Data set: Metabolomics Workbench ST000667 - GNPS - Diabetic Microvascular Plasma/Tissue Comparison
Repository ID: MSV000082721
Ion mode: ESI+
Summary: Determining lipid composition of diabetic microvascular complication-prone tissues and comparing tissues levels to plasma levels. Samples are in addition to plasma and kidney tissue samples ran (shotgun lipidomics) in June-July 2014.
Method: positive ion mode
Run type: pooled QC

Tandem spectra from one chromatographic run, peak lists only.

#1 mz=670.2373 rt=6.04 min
strong (>30%): 281.0503 355.0585 355.0715 429.0868 593.1601
medium (5-30%): 267.0033 371.1063 593.1444 670.2294
weak (<5%): 359.0273

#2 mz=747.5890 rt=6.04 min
strong (>30%): 184.0722 362.2444 385.2747 386.2785 606.4902 747.5934
medium (5-30%): 308.2956 309.2971 363.2434 730.5720

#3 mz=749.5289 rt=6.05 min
strong (>30%): 184.0715 577.5161 749.5335
medium (5-30%): 282.0493 363.2447 416.0392 490.0276 491.0676 564.0670 608.5141

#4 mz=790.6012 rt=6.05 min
strong (>30%): 605.5373 732.5470
medium (5-30%): 184.0730 369.3497 603.5297 604.5347
weak (<5%): 404.3853 649.5067 730.1955

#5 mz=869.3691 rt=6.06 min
strong (>30%): 869.3615
medium (5-30%): 673.2568 686.4160 810.5825
weak (<5%): 459.1985 555.1563 627.5120 751.2869 751.3128 763.4573

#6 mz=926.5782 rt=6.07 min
strong (>30%): 732.5490 926.5680
medium (5-30%): 184.0731

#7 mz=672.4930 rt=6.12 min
strong (>30%): 285.2403 672.4871
medium (5-30%): 281.0491 311.2578 388.2609 431.0844 489.0472 509.4571 531.4749 563.0723

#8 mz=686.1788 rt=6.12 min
strong (>30%): 355.0684 371.0996 686.1766
medium (5-30%): 223.0622 266.9979 281.0502 297.0810 373.0800 429.0866
weak (<5%): 285.0082

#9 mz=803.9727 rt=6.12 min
strong (>30%): 184.0726 219.1722 266.9937 355.0691 745.5388 782.5652 783.5433 783.5743
medium (5-30%): 604.5345 778.5845

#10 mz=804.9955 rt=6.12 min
strong (>30%): 184.0716 621.4731 621.4962 623.5067 745.4839 787.5673
medium (5-30%): 399.1215 550.3140 604.5357 689.6299

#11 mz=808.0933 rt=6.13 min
strong (>30%): 184.0724
medium (5-30%): 124.9994 185.0755
weak (<5%): 86.0974 804.9733 806.5569

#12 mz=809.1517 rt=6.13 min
strong (>30%): 184.0726
medium (5-30%): 185.0757 186.0771
weak (<5%): 86.0969 124.9993 805.9674
